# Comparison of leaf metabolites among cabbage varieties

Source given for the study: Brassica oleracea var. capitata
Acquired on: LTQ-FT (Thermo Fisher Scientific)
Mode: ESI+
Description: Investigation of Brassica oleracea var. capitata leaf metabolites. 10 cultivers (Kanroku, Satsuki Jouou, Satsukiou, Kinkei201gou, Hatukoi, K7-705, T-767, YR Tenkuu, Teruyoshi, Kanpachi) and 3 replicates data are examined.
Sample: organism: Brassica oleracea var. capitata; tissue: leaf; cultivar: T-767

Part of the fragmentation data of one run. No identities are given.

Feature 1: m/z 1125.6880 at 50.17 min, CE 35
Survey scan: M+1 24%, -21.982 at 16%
865.532:2 995.522:4 996.545:8 1038.805:2 1039.597:4 1065.969:9 1066.718:54 1067.653:100 1097.656:3 1106.812:14 1107.709:26

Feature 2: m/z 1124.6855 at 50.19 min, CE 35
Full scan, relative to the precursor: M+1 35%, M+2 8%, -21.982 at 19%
864.556:2 994.719:3 995.732:6 1038.645:3 1065.577:30 1066.616:100 1067.672:2 1096.762:3 1105.734:8 1106.667:23

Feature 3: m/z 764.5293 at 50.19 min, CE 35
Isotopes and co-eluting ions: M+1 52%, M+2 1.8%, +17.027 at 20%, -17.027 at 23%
257.268:2 317.373:2 333.339:2 335.348:5 421.516:3 477.522:4 511.294:2 515.394:5 567.329:29 578.265:3 585.496:100 590.237:3 610.447:3 625.372:3 632.546:4 633.581:3 705.514:4 721.184:5 723.737:2 728.878:7 747.043:4

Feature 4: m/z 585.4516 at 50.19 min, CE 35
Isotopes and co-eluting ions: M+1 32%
213.247:3 225.207:3 227.074:3 231.218:4 243.244:3 295.322:4 299.214:3 305.126:4 309.364:7 333.234:4 337.353:4 355.421:4 371.372:5 393.399:3 395.412:4 397.367:3 401.313:3 405.337:6 425.491:3 447.229:3 459.453:3 461.398:9 473.517:7 475.339:17 487.543:8 489.492:4 493.375:45 501.361:7 511.361:21 515.320:7 527.415:5 529.375:7 531.551:4 539.453:4 549.457:6 567.472:100

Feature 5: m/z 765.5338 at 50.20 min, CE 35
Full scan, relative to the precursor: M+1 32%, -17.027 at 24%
305.170:19 307.150:46 333.224:30 351.344:44 407.364:15 424.366:19 448.213:23 456.972:21 470.496:17 494.073:18 506.007:17 509.411:19 512.395:22 526.282:17 539.187:22 540.333:23 554.361:40 569.290:32 585.574:100 586.553:50 606.569:18 618.866:42 636.371:49 649.788:60 652.884:14 653.504:69 655.591:67 662.330:29 667.445:42 672.609:19 710.018:27 719.392:20 722.427:60 730.521:16 747.400:14 748.671:24

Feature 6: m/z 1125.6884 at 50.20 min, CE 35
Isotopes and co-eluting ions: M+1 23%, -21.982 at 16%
995.630:6 996.581:7 1038.858:3 1039.723:4 1066.571:84 1067.623:100 1096.596:3 1097.811:4 1106.635:17 1107.678:27

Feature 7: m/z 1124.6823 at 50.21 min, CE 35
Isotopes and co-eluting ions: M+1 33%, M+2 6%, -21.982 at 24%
994.593:6 995.725:6 1037.654:3 1038.688:4 1065.638:67 1066.609:100 1095.630:3 1096.693:3 1105.792:19 1106.758:25

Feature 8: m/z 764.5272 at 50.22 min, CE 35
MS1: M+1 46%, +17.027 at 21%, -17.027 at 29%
233.290:4 295.308:3 307.316:6 334.995:3 335.659:5 395.388:3 436.453:3 445.348:2 447.069:3 461.232:2 463.364:3 475.419:6 487.528:3 491.355:3 493.006:3 496.906:3 500.439:2 501.493:3 504.300:2 515.387:6 567.357:21 585.523:100 592.878:2 605.472:3 606.591:2 623.441:6 686.706:2 695.448:3 702.762:2 705.437:3 723.432:2 729.397:15 745.413:3 746.497:6 747.356:6

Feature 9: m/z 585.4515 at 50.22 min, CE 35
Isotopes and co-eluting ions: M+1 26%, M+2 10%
213.161:5 215.115:4 261.307:4 281.282:4 309.229:7 313.387:4 335.376:9 337.340:5 341.372:7 351.230:4 355.377:5 359.286:4 369.371:6 373.390:4 381.425:5 395.427:5 409.184:5 415.362:4 433.441:4 443.484:6 447.396:4 457.382:5 461.476:9 463.514:4 465.484:4 473.387:6 475.499:20 487.522:8 493.410:54 501.387:9 511.513:19 515.517:5 529.502:7 543.528:5 549.496:5 567.431:100

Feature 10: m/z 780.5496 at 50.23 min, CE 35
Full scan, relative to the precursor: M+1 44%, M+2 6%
281.143:16 284.200:10 291.079:10 301.229:17 307.174:22 335.309:11 336.193:33 338.789:18 357.062:19 375.208:9 425.250:26 494.242:17 500.336:65 502.331:56 518.416:39 520.318:28 568.049:25 582.140:13 585.417:27 586.449:100 587.568:9 597.535:9 617.350:13 660.477:9 668.305:20 681.314:9 682.361:21 697.567:42 706.510:10 721.709:26 728.420:30 744.230:41 745.844:16 749.420:11 761.614:11 762.586:12

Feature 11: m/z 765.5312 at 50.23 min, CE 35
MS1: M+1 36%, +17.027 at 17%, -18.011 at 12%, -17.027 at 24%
305.049:20 308.275:7 332.190:8 378.380:11 495.015:14 500.299:19 509.724:8 510.513:11 519.301:12 526.181:9 540.590:38 553.171:30 555.297:9 562.334:18 568.407:19 583.488:18 586.479:74 609.694:32 624.555:7 636.067:38 637.175:36 645.692:11 651.387:20 652.189:31 653.359:14 655.249:100 656.483:11 663.330:19 667.238:63 687.738:9 708.251:12 716.336:16 722.048:28 747.284:53 748.358:10 751.025:22

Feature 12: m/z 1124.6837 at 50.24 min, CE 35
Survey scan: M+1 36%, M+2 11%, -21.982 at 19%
863.606:3 864.498:2 994.562:8 995.661:6 1037.655:4 1038.618:4 1065.638:100 1066.594:92 1095.616:4 1096.719:3 1105.662:25 1106.657:23
